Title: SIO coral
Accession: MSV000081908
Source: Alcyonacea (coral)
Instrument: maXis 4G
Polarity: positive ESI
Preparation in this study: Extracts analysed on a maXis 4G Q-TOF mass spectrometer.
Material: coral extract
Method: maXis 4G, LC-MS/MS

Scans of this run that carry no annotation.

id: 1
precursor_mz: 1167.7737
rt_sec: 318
      M/Z    height
 381.2567         7
 595.3818       100
 596.3085         7
 596.3828        52
 597.3878        11
1167.7722        20

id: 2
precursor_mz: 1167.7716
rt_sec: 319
      M/Z    height
 385.2392         6
 595.3818       100
 595.4818         9
 596.3033         4
 596.3873        32
 597.2786         6
 597.3839         6
 659.8129         6
1167.7810        16

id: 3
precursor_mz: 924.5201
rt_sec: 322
      M/Z    height
 264.1524         4
 339.9516         3
 393.2997         3
 677.9771         6
 789.9888         4
 790.9995         4
 922.0058       100
 922.1811         3
 923.0131        20
 924.5236        17

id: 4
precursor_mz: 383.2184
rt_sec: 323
      M/Z    height
 185.0704         7
 226.0724         7
 332.1613         7
 338.1806         7
 381.2005         7
 383.2195       100

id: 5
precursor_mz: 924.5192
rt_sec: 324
      M/Z    height
 220.1087         5
 341.9247         4
 383.2231         4
 554.1483         5
 565.9727         5
 677.9755         7
 712.1871         5
 797.4279         5
 921.8496         5
 922.0100       100
 922.4606         4
 923.0145        30
 924.5197        22

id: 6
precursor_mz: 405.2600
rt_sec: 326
      M/Z    height
 107.0867         5
 121.0943         4
 199.0973         7
 229.1550         5
 247.1364         4
 293.1383        11
 309.1918         6
 361.2485         8
 403.2640         4
 405.2596       100

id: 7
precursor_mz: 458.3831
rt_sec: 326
      M/Z    height
 102.0570         9
 134.0969         9
 144.0999         9
 236.1474         5
 455.2666         5
 458.3840       100

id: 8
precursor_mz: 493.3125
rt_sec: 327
      M/Z    height
 127.0376         6
 171.0633         7
 215.1469         7
 236.1459         5
 333.1857         7
 476.8143         7
 490.4061         7
 491.4251         5
 493.3123       100

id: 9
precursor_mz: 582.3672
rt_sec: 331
      M/Z    height
 155.0674         8
 199.0911         5
 200.1073         7
 243.1240         4
 272.1221         7
 343.1794         6
 582.3687       100

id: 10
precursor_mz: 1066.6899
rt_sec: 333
      M/Z    height
 100.1122        12
 241.1877        13
 297.2161       100
 298.2198        21
 381.2536        22
 410.2980        14
 657.3929        24
 658.4036        16
 770.4780        24
 771.4830        13
 790.5439        32
 791.5455        17
 951.6333        23
 952.6351        16

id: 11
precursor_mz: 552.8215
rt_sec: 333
      M/Z    height
 134.0963        11
 202.0832        12
 278.1537        11
 297.2175        12
 338.2079        16
 338.7047        11
 363.2361        14
 363.7317        16
 372.2406        52
 372.7427        28
 373.2393        12
 396.7352        13
 414.7485        16
 552.8198       100

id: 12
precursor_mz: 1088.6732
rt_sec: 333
      M/Z    height
 216.9410         7
 297.2194        15
 298.2179         5
 381.2430         5
 382.2516         8
 543.3411         5
 553.8433         8
 611.3038         7
 615.8519         8
 657.3867         8
 658.3929         8
 793.4746         5
 974.6149         9
1088.6741       100

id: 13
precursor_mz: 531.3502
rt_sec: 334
      M/Z    height
 100.1119        32
 114.0904        11
 134.0971        22
 142.0858        14
 142.1200        14
 183.1471        12
 211.1405        10
 219.1113        20
 247.1781        10
 297.1683        13
 297.2152       100
 298.2207        14
 324.2314        14
 531.3427        21

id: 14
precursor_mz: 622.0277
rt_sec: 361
      M/Z    height
 451.2095        30
 465.2228        29
 494.2644        58
 495.2393        18
 507.2796        40
 524.2437        20
 537.2454        33
 538.2551       100
 551.2707        39
 553.2823        58
 579.2961        36
 581.3083        98
 582.3242        30
 622.0256        33

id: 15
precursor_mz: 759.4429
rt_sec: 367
      M/Z    height
 149.0198         6
 213.1737         7
 259.1273         8
 289.1371         8
 301.1449         6
 342.1360         7
 361.2435         5
 383.2192        32
 384.2202         9
 399.2135       100
 400.2181        31
 421.2225         7
 438.1466         6

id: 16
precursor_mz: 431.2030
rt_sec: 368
      M/Z    height
 147.0827         5
 159.0754         4
 205.1209        26
 206.1281         4
 233.2393         5
 247.0855         6
 366.3089         3
 431.2025       100

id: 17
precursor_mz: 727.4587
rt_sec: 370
      M/Z    height
 151.0785         8
 164.0698         6
 180.1003         6
 207.0312         6
 243.1169         8
 361.2391         5
 375.2523         7
 377.2266         7
 377.2738         7
 431.2094        10
 468.2741         6
 534.7072         7
 723.5287         6
 727.4603       100

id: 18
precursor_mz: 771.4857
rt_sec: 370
      M/Z    height
 129.0566         7
 139.0698         6
 147.1199         7
 149.1007         6
 357.3149         7
 377.2279         6
 383.2112         7
 399.2127        36
 416.1007         6
 603.3434         7
 767.5274         7
 768.5208         7
 769.5859        11
 771.4842       100

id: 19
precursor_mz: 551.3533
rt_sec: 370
      M/Z    height
 127.0285         7
 155.0674         8
 183.1019         4
 199.0869         7
 218.0788         5
 299.1915         7
 425.2006         7
 465.2478        10
 509.2373         7
 533.2332         5
 551.3540       100

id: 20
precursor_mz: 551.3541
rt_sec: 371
      M/Z    height
 100.1109        12
 111.0463         6
 141.0557         7
 155.0680         7
 161.0130         8
 169.0858         7
 188.0679         6
 297.2162        13
 303.1390         8
 345.1707         7
 459.2157         6
 466.2401         6
 527.0126         6
 551.3542       100

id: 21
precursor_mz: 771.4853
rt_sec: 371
      M/Z    height
 147.1151         9
 150.0937         6
 290.2185         6
 375.2479         5
 399.2159         8
 518.9155         6
 528.2889         6
 580.3082         6
 733.5703         9
 751.5656         5
 753.5593         4
 767.5385         5
 769.5998         8
 771.4847       100

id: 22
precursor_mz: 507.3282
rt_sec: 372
      M/Z    height
 107.0878         3
 121.0846         5
 130.0244         4
 134.0886         4
 152.0322         5
 155.0661         6
 156.0691         4
 205.1177         4
 245.1124         4
 381.1874         7
 421.2162        12
 504.7973         3
 507.3261       100

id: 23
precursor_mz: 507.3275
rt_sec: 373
      M/Z    height
 127.0339         5
 155.0451         4
 155.0659         5
 171.0593         3
 175.1452         3
 199.0887         4
 362.2784         4
 381.1882         5
 421.2195        14
 422.2200         3
 450.2753         4
 451.2319         4
 483.7312         4
 507.3286       100

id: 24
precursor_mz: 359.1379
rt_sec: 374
      M/Z    height
 125.0589         4
 131.0872         4
 135.1122         6
 139.1087         4
 143.0845         6
 158.0375         4
 185.1354         8
 191.1445         4
 195.1382         4
 216.1802         4
 323.1619         7
 323.2124         4
 324.1650         4
 359.1376       100

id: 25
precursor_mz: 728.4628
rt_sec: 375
      M/Z    height
 184.1261         7
 251.1720         7
 272.1550         5
 299.1510         7
 363.2343         8
 372.2314         7
 372.7345         6
 375.2143         7
 375.2502        20
 376.2533         9
 394.2694         6
 560.3371         5
 712.5348         8
 728.4617       100

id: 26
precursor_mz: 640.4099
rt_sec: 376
      M/Z    height
 262.1333         5
 271.1481         5
 303.1940         7
 331.2214        12
 361.1943        10
 515.3671        15
 553.2847         6
 575.3924         9
 576.3912         9
 593.3998        10
 637.3909        26
 638.2112         6
 638.3931        33
 640.4097       100

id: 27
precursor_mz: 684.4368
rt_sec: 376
      M/Z    height
 155.0649         7
 171.0599        10
 189.1591         8
 229.0914         8
 244.1364         8
 245.1019         7
 291.2133         7
 308.1559         7
 311.1872         7
 343.1386         8
 375.2500        19
 376.2565        12
 507.2145         8
 684.4349       100

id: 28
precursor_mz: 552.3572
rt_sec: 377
      M/Z    height
 127.0404         8
 134.0978        15
 156.0783         6
 183.0951         8
 199.0932        11
 287.1455         9
 297.2142        25
 298.2178        10
 331.1726         7
 431.3011         8
 465.2435        14
 466.2380         6
 467.2973         9
 552.3590       100

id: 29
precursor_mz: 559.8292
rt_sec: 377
      M/Z    height
 268.1385         8
 289.1980         9
 297.2191        10
 338.7107        16
 341.1824         8
 355.1755        18
 363.2325        15
 363.7276        11
 372.2403        18
 393.7379        13
 438.7511         8
 475.2747        18
 475.7612         8
 559.8295       100

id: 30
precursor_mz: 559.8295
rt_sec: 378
      M/Z    height
 297.2120        20
 298.2134        11
 315.6560        10
 329.2050        12
 338.2059        13
 355.1878        11
 355.6878        10
 363.7279        12
 372.2389        36
 412.7437        10
 475.2717         9
 496.7824        10
 545.3087         9
 559.8304       100

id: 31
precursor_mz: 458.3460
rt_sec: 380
      M/Z    height
 114.0376        13
 118.0664        14
 133.0851        30
 150.1156        16
 165.0918        21
 266.1304        13
 291.2284        15
 313.2479        13
 315.1776       100
 316.1805        25
 335.2589        12
 441.3186        63
 456.2738        31
 458.3441        14

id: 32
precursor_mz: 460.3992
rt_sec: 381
      M/Z    height
 121.0635         4
 144.1020         3
 179.0835         3
 199.0915         3
 209.1158         5
 236.1478         3
 265.1895         2
 283.1979         4
 315.1783         8
 316.1814         3
 337.1623         2
 441.3167         4
 442.3174         3
 460.3990       100

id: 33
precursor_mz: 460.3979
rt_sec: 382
      M/Z    height
 105.0745         4
 111.0413         4
 137.0472         4
 165.0906         4
 173.0955         5
 247.1514         4
 315.1769        16
 316.1861         4
 377.1383         4
 377.1934         7
 386.1444         4
 441.3217        11
 442.3275        11
 460.3992       100

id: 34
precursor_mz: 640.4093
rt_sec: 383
      M/Z    height
 215.0925        14
 319.2213        11
 321.2339        16
 322.2412        12
 343.2233       100
 344.2252        24
 503.2082        15
 530.7219        15
 553.2950        12
 575.3948        20
 621.2816        10
 637.3898        17
 638.3990        10
 640.4083        97

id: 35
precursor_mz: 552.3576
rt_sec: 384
      M/Z    height
  95.0944        12
 134.1007        11
 188.0692        11
 207.1058        12
 217.1552        12
 221.1261        12
 257.0000        13
 297.2175        24
 316.1356        12
 320.1921        14
 440.9023        12
 465.2452        13
 542.4020        12
 552.3572       100

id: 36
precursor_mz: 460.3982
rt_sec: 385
      M/Z    height
 113.0615        14
 118.9314        16
 127.0151        16
 162.0939        16
 201.0718        18
 230.1107        15
 247.2001        18
 271.1457        15
 315.1805        46
 402.2160        16
 441.3192        60
 442.3179        17
 458.3456        16
 460.3997       100

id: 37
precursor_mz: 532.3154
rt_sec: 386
      M/Z    height
 106.0751         6
 147.0837         6
 281.1046         4
 291.2339        10
 341.1804         5
 369.1526         6
 392.2346        22
 393.2261         8
 394.2292        10
 486.3059         6
 530.3757         6
 532.3146       100

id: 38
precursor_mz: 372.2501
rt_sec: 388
      M/Z    height
 197.1157         5
 227.1238         8
 285.0985         4
 305.3590         4
 372.2508       100

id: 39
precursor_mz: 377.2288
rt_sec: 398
      M/Z    height
 161.0964         5
 249.1062         3
 299.2035         4
 315.1674         4
 375.2505        10
 377.2281       100

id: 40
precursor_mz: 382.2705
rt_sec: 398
      M/Z    height
 134.0978         7
 160.1147         7
 189.0150        30
 190.0151        10
 203.1754         9
 227.1289        12
 351.9185         7
 382.2702       100

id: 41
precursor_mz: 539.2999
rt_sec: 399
      M/Z    height
 406.2214         7
 421.2351        11
 422.2439         8
 434.2441        11
 435.2513        25
 436.2562         7
 451.2480         7
 463.2841         8
 494.2676        11
 507.2248         6
 507.2750        18
 508.2776         9
 509.2856         5
 539.3010       100

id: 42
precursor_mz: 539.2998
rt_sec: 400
      M/Z    height
 405.2060         5
 421.2347        19
 422.2399         6
 434.2460        13
 435.2521        30
 436.2586        11
 448.2632         5
 451.2498         7
 452.2512         4
 463.2914         7
 507.2749        35
 508.2789         7
 510.2702         5
 539.3017       100

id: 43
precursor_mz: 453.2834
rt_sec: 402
      M/Z    height
  95.0858         7
 100.1009         7
 105.0745         8
 123.0787        14
 179.1479         7
 203.0930         9
 204.1900         8
 221.1881       100
 222.1923        21
 227.0866         8
 315.1677        14
 319.2216        18
 439.2645         7
 453.2830         8

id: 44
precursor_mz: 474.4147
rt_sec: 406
      M/Z    height
 123.0848         7
 144.1009        12
 150.0524         7
 237.1380         5
 471.7487         8
 474.4147       100

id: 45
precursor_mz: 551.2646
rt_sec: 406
      M/Z    height
 200.0227         7
 311.1733         7
 421.2227         7
 446.2542        10
 461.2606         7
 462.2618         7
 463.2060         5
 479.2218         7
 505.2540         7
 522.2242        16
 523.2640        14
 524.2733         6
 533.2573        20
 551.2649       100

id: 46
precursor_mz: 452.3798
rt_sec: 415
      M/Z    height
 131.0035        10
 162.0659         7
 164.1110        25
 173.1196        13
 175.1188         8
 182.1255        18
 191.1312         8
 289.2020        12
 308.2450       100
 308.7461        30
 327.2198        20
 345.2326        22
 346.2329         8
 390.2761        10

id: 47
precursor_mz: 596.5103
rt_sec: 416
      M/Z    height
 308.2437        12
 308.7463         5
 311.2547       100
 312.2572        10

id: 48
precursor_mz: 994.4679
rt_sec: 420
      M/Z    height
 107.1052         7
 268.1507         6
 318.0116         7
 457.2380         7
 673.2751         4
 775.3561        79
 776.3629        24
 777.3497         7
 777.4182         6
 778.3522        10
 976.0850         7
 994.4705       100

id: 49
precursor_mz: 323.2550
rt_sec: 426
      M/Z    height
  91.0544         5
 121.1000         6
 155.0849         5
 159.1173         7
 160.1224         7
 173.1303        10
 185.1322         9
 205.0476         6
 233.1941         6
 269.1148         6
 275.2007        12
 290.2153         6
 303.2274         7
 323.2541       100

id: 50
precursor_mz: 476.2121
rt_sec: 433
      M/Z    height
 334.7612        10
 335.1927         7
 474.2845         5
 476.2121       100

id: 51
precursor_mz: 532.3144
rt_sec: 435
      M/Z    height
 143.0708         7
 163.0702         9
 184.0665         6
 189.1508         7
 392.2291        17
 394.2291         5
 418.6555         7
 420.2186        10
 514.3027        30
 515.3137        15
 516.3022        33
 517.3015         7
 530.3033         8
 532.3138       100

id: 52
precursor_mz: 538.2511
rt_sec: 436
      M/Z    height
 330.1497        12
 394.2083        10
 409.2374        14
 421.2054        15
 436.2277        11
 437.2253        12
 438.2324        15
 449.1941        21
 450.1996        23
 508.2127        11
 509.2518        34
 510.2562        23
 535.3162        21
 538.2489       100

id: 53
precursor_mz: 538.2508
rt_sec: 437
      M/Z    height
 409.2364        27
 410.2407        23
 421.2000        19
 422.2035        15
 436.1890        16
 437.2304        35
 449.2042        22
 463.2098        16
 482.2642        16
 508.2177        20
 509.2539        42
 510.2558        39
 535.3173        21
 538.2502       100

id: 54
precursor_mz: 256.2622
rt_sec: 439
      M/Z    height
 102.0931         4
 130.1199         6
 144.1472         8
 254.2456        10
 256.2623       100

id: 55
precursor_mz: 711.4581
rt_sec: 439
      M/Z    height
 367.2233       100
 368.2266        22
 369.2290         6
 369.2957        13
 370.2986         3

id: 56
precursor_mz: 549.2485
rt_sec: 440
      M/Z    height
 419.1846         6
 421.2396         8
 433.2029        12
 434.2042         9
 449.2326         9
 461.1911        11
 493.2588        16
 494.2499         7
 521.2573        25
 522.2541        13
 531.2454         7
 533.2490         9
 534.2527         7
 549.2461       100

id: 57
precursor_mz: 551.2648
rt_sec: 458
      M/Z    height
 435.1769         8
 436.2204         8
 448.2220         8
 461.2276        16
 463.2135        18
 476.2417        11
 477.2328        11
 494.2604        11
 523.2632        17
 533.2518        34
 534.2582        15
 549.2451        14
 549.3688         8
 551.2628       100

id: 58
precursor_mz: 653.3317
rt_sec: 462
      M/Z    height
 307.2222        13
 367.2196        13
 421.2310        15
 448.2605        11
 465.2254        20
 466.2274        14
 522.2969        13
 523.3032        11
 566.2844        44
 579.2934        16
 581.3080        12
 609.3421        40
 610.3501        13
 653.3330       100

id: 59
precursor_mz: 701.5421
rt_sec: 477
      M/Z    height
 107.0887         5
 224.1272         6
 241.1090         5
 362.2646       100
 362.3193         6
 363.2685        21
 365.2652         7
 380.2698         6
 507.3361        11
 539.2595         5
 587.2977         7
 588.2924         7
 699.3452         5
 699.4207        14

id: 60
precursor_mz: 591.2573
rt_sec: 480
      M/Z    height
 233.1573        10
 446.2423         9
 458.2374        12
 471.2318        11
 473.2279        12
 485.2309        19
 486.2324        18
 488.2616        10
 529.2215        20
 530.2241        50
 531.2287        24
 533.2495        11
 589.2435       100
 591.2616        61

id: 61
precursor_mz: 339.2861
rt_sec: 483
      M/Z    height
 149.1340         7
 157.1216         8
 163.1439         6
 237.1776         6
 237.2196        13
 238.2310         6
 279.2306        10
 294.2376         5
 339.2874       100

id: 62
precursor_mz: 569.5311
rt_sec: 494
      M/Z    height
  97.0521        19
 239.2400        22
 295.1943        24
 313.2042        26
 331.2140        34
 375.2436        24
 376.2567        23
 455.2123        30
 483.1822        19
 484.1852        33
 498.1977        86
 499.2073        42
 567.3443        34
 569.5287       100

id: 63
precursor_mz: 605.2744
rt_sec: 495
      M/Z    height
 423.4101        21
 435.2171        19
 477.2277        55
 515.2404        32
 521.2152        24
 530.2276        29
 531.2363        41
 532.2401        29
 533.2517        80
 534.2543        25
 550.2552       100
 603.2557        46
 603.3415        25
 605.2751        91

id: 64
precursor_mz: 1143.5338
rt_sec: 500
      M/Z    height
 506.2240         4
 535.2703       100
 536.2732        44
 537.2813        12
 538.3514         4
 605.2529         4
 607.3052         5
 609.2670        73
 610.2734        24
 611.2731         8

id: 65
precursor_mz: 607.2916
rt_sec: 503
      M/Z    height
 447.2181         3
 460.2254         4
 461.2317         4
 462.2388         2
 463.2137         2
 477.2269         3
 519.2380         2
 533.2542        24
 534.2567        10
 535.2695        19
 536.2708         5
 550.2568         9
 551.2618         3
 607.2916       100

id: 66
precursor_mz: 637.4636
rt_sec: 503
      M/Z    height
 303.1565        12
 479.3309        12
 499.2095        11
 503.2468        11
 521.2520        13
 531.2365        23
 534.2516        10
 549.2493        20
 551.2766        12
 559.2365        11
 593.4428        21
 594.4449        26
 635.3710        16
 637.4639       100

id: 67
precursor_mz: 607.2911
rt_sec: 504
      M/Z    height
 447.2173         5
 460.2236         4
 461.2311         8
 477.2267         2
 505.2176         2
 506.2302         3
 519.2382         3
 533.2545        31
 534.2564        12
 535.2692        22
 536.2716         5
 550.2558        14
 551.2572         4
 607.2909       100

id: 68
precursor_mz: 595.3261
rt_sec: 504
      M/Z    height
 421.2385        11
 422.2435         6
 435.2507         3
 476.2539         5
 479.2430         7
 494.2674         4
 522.2969        10
 523.2982         4
 533.2501         4
 566.2862         3
 567.2939         8
 568.2979         6
 593.2740         8
 595.3262       100

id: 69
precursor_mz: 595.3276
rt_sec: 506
      M/Z    height
 421.2373        11
 422.2415         3
 435.2523         1
 465.2272         2
 476.2556         2
 479.2431         5
 493.2594         1
 494.2671         2
 507.2745         2
 522.2976        10
 523.3009         4
 567.2955         7
 568.2975         4
 595.3277       100

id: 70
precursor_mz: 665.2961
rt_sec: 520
      M/Z    height
 477.2239         8
 491.2150        11
 501.2300         8
 502.2307         8
 505.2558        16
 506.2654        17
 518.2312         8
 536.2358        12
 537.2393        18
 563.2294        28
 564.2745       100
 565.2724        46
 566.2825        17
 665.2941        88

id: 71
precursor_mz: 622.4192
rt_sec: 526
      M/Z    height
 221.0894         6
 313.1505         6
 450.2420         4
 463.2140         7
 477.2271        10
 478.2377         3
 485.2264         4
 521.2161         3
 534.2531         4
 545.2528         8
 550.2555        37
 551.2589        18
 573.2420         3
 622.4174       100

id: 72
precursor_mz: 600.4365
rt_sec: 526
      M/Z    height
 119.0754        13
 130.0753         6
 134.0969       100
 134.1487         9
 223.1461         7
 291.1663        11
 292.1720         9
 386.3445         8
 471.3573        60
 472.3634        17
 473.3539         9
 569.2513         8
 598.3661         8
 598.4395         9

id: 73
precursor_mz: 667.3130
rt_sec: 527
      M/Z    height
 448.2589        10
 480.2454        11
 501.2226         9
 503.2375        23
 521.2532         9
 522.2555        14
 547.2401         9
 562.2831         9
 564.2711         9
 565.2444       100
 566.2484        32
 567.2521        11
 665.2955        14
 667.3117        84

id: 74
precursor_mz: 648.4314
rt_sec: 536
      M/Z    height
 407.2172        36
 451.2151        45
 501.2445        28
 503.2436        62
 521.2870        34
 522.2919        38
 537.2751        37
 547.2757        26
 549.2834        72
 566.2904       100
 575.2661        49
 593.2712        40
 635.2753        30
 648.4331        41

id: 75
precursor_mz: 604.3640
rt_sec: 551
      M/Z    height
 291.1894         7
 433.1972         6
 433.2359         6
 434.2189         6
 447.2190         6
 461.2311         6
 475.2493        12
 476.2591         6
 477.2705         6
 489.2664         7
 517.2584        10
 576.3654        15
 577.3706        13
 604.3660       100

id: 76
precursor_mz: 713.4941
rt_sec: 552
      M/Z    height
 176.1534         9
 254.1092         9
 284.2022         6
 287.1695         6
 315.2189         8
 395.3101         6
 408.2369         9
 502.4356         8
 618.3300         8
 710.5344         9
 710.6086        11
 711.3308        10
 711.4832        12
 713.4944       100

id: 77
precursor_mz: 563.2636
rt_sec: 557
      M/Z    height
 406.2201        16
 420.2291        10
 421.2418        10
 434.2425        10
 476.2195        12
 488.2257        16
 489.2314        11
 503.2445        45
 504.2423        25
 535.2714        56
 536.2654        17
 543.4302        10
 560.3997        11
 563.2615       100

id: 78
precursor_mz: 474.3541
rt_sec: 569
      M/Z    height
 147.1149        18
 151.1081         7
 171.0600        14
 190.0862         9
 249.0669       100
 250.0670        17
 305.1275        53
 306.1313        22
 307.1317        10
 360.2084         7
 361.1955        31
 362.1964        15
 417.2523        13
 474.3553        17

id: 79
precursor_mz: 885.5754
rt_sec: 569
      M/Z    height
 100.1130         8
 227.1337        10
 292.1626         7
 413.2624        26
 414.2674        28
 428.9338         8
 494.5640        11
 495.2976       100
 496.2992        42
 497.3036        12
 498.3087         7
 513.3147         8
 652.4221         7
 885.5779         8

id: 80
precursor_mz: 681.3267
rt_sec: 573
      M/Z    height
 448.2685        12
 449.2411        10
 493.2591        30
 494.2569        10
 521.2900        23
 565.2809        19
 566.2760        12
 576.2647        16
 579.2986        12
 594.3214        47
 595.3231        15
 636.2833        11
 679.4635        11
 681.3271       100

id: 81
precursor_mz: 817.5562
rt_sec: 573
      M/Z    height
 104.0745         7
 189.0122         9
 224.0732         7
 301.1388         9
 302.1453         8
 413.2643       100
 414.2666        32
 425.3420         7
 427.2796        71
 428.2847        28
 429.2385        11
 535.3236         8
 536.2697         9
 815.6766         9

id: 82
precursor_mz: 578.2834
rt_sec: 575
      M/Z    height
  95.0846        20
 420.2311        31
 421.2377        33
 477.2258        20
 478.2235        18
 488.2201        20
 489.2262        18
 503.2430       100
 504.2450        55
 505.2525        19
 521.2606        22
 549.2868        93
 550.2845        65
 578.2814        63

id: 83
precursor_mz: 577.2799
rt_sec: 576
      M/Z    height
 421.2407        13
 422.2371         7
 476.2177        17
 477.2207         9
 487.2428         7
 488.2188        13
 489.2350         8
 503.2431        57
 504.2467        13
 521.2543         8
 549.2876        54
 550.2888        29
 574.4023         7
 577.2794       100

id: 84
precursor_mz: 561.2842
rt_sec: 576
      M/Z    height
 109.0907         6
 313.1752         8
 380.3356         6
 460.2166         6
 460.2598         6
 474.2404        14
 475.2497         9
 505.2446         6
 533.2567        24
 534.2687        14
 558.4380        13
 559.3848         8
 559.4526        11
 561.2855       100

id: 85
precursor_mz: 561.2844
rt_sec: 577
      M/Z    height
 111.1218         7
 445.2418         6
 460.2277        11
 473.2362         8
 474.2375         9
 475.2321        11
 504.2457         8
 505.2531         6
 532.2477         6
 533.2491        27
 534.2547         7
 558.4440         9
 559.3728        11
 561.2875       100

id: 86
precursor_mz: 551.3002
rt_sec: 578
      M/Z    height
 225.1300        11
 421.2403        12
 435.2164        18
 436.2165        17
 447.2179        12
 450.2498        17
 477.2554        18
 493.2381        12
 495.2664        11
 522.2969        12
 523.2975        30
 524.3056        28
 549.2933        13
 551.3000       100

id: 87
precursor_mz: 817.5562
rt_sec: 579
      M/Z    height
 184.0758        10
 189.0183        14
 301.1386        15
 313.2667         5
 315.1618         5
 413.2637       100
 414.2687        20
 427.2817        53
 428.2808        22
 429.2780         9
 479.2260         8
 685.3820         7
 813.5230         5
 815.5609         7

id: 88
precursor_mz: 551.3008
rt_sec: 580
      M/Z    height
 407.2177        10
 421.2039         9
 421.2410        11
 435.2187        36
 436.2316        11
 450.2414        17
 451.2394        12
 477.2657        10
 494.2644         8
 495.2701        16
 522.2995        10
 523.3030        29
 524.3076        33
 551.2997       100

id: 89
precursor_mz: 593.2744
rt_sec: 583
      M/Z    height
 314.1816        13
 334.2403        11
 452.2129        11
 488.2090        12
 502.2245        12
 503.2421        57
 504.2462        30
 505.2449         9
 534.2579         9
 549.2812        35
 550.2874        10
 565.2744        14
 590.4557         9
 593.2736       100

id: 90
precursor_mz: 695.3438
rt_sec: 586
      M/Z    height
 491.2113         9
 493.2578        32
 521.2921        17
 548.2680         9
 565.2806        31
 579.2997        19
 580.2972        16
 592.2972         9
 593.3102        18
 594.3181        46
 595.3178        21
 621.3084        15
 692.3981         9
 695.3443       100

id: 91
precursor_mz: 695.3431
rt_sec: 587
      M/Z    height
 215.1089         9
 493.2579        10
 494.2632        13
 521.2852        16
 547.2653        12
 548.2893        12
 565.2820        26
 566.2803        16
 575.2508        18
 579.2936        14
 593.2982        16
 594.3185        33
 595.3350        28
 695.3433       100
